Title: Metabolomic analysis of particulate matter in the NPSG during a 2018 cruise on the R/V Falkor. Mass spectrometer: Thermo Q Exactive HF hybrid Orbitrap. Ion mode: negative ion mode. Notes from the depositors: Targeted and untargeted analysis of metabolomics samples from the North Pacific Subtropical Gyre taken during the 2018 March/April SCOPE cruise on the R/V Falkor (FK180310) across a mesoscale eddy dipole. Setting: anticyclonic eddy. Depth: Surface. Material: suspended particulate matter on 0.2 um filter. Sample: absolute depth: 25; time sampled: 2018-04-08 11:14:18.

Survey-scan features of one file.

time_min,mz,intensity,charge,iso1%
0.41,157.015,1.5e5,-,-
0.43,246.930,6.7e5,-,-
0.43,101.034,1.9e5,-,-
0.43,231.124,1.6e5,-,-
0.43,139.975,1.1e5,-,-
0.43,278.133,1.1e5,-,-
0.44,191.092,1.3e5,-,-
0.46,114.935,5.8e5,-,-
0.46,331.140,1.4e5,-,-
0.46,303.145,1.2e5,-,-
0.47,100.039,2.2e5,-,-
0.47,227.385,2.1e5,-,-
0.47,119.034,9.0e4,-,-
0.49,107.024,2.3e5,-,-
0.49,171.067,2.0e5,-,-
0.49,124.051,1.9e5,-,-
0.50,328.879,1.6e5,-,-
0.50,61.004,1.5e5,-,-
0.50,227.201,1.5e5,-,-
0.50,275.150,1.3e5,-,-
0.50,269.958,1.0e5,-,-
0.52,405.213,1.2e5,-,-
0.52,329.161,8.9e4,-,-
0.53,471.943,2.2e5,-,-
0.53,222.915,1.9e5,-,-
0.53,163.062,1.5e5,-,-
0.53,117.054,1.3e5,-,-
0.55,61.009,1.9e5,-,-
0.55,125.060,1.2e5,-,-
0.55,261.135,1.1e5,-,-
0.55,287.113,8.7e4,-,-
0.56,61.009,1.7e5,-,-
0.56,110.035,1.7e5,-,-
0.56,305.124,1.4e5,-,-
0.56,158.007,1.0e5,-,-
0.58,227.380,2.4e5,-,-
0.58,150.961,1.0e5,-,-
0.63,83.049,1.9e5,-,-
0.63,199.097,1.7e5,-,-
0.64,301.166,1.3e5,-,-
0.66,131.035,5.0e5,-,-
0.67,60.967,7.0e5,-,-
0.67,61.017,6.4e5,-,-
0.67,119.034,1.5e5,-,-
0.67,142.962,1.2e5,-,-
0.67,123.044,1.2e5,-,-
0.67,125.034,1.0e5,-,-
0.69,114.935,5.6e5,-,-
0.69,61.017,2.3e5,-,-
0.69,325.184,1.3e5,-,-
0.69,127.075,1.3e5,-,-
0.69,191.092,1.2e5,-,-
0.69,263.114,1.1e5,-,-
0.69,146.035,8.4e4,-,-
0.70,213.149,4.8e5,-,-
0.70,409.867,2.0e5,-,-
0.70,303.145,1.7e5,-,-
0.73,241.108,2.4e5,-,-
0.73,60.974,1.8e5,-,-
0.73,336.328,1.4e5,-,-
0.73,71.013,1.1e5,-,-
0.73,117.928,1.1e5,-,-
0.75,356.885,2.1e5,-,-
0.75,283.906,1.3e5,-,-
0.76,60.869,6.3e5,-,-
0.76,305.124,1.3e5,-,-
0.76,299.150,1.3e5,-,-
0.76,278.133,1.2e5,-,-
0.76,125.060,1.1e5,-,-
0.79,76.990,1.4e5,-,-
0.79,125.899,1.0e5,-,-
0.81,245.139,1.5e5,-,-
0.81,75.993,1.4e5,-,-
0.83,105.045,4.6e5,-,-
0.83,118.040,4.3e5,-,-
0.83,130.040,3.5e5,-,-
0.83,133.051,2.6e5,-,-
0.83,146.071,2.4e5,-,-
0.83,186.078,2.1e5,-,-
0.83,227.374,1.9e5,-,-
0.83,331.176,1.4e5,-,-
0.83,205.159,8.4e4,-,-
0.84,120.056,5.8e5,-,-
0.84,82.040,4.8e5,-,-
0.84,92.024,4.4e5,-,-
0.84,121.051,4.3e5,-,-
0.84,134.035,4.0e5,-,-
0.84,148.051,3.7e5,-,-
0.84,82.029,3.6e5,-,-
0.84,171.066,3.4e5,-,-
0.84,163.062,2.6e5,-,-
0.84,147.066,2.4e5,-,-
0.84,122.035,2.3e5,-,-
0.84,229.108,2.3e5,-,-
0.84,138.066,2.0e5,-,-
0.84,112.984,1.3e5,-,-
0.84,137.035,8.3e4,-,-
0.86,65.013,5.4e5,-,-
0.86,68.013,4.3e5,-,-
0.86,65.997,3.5e5,-,-
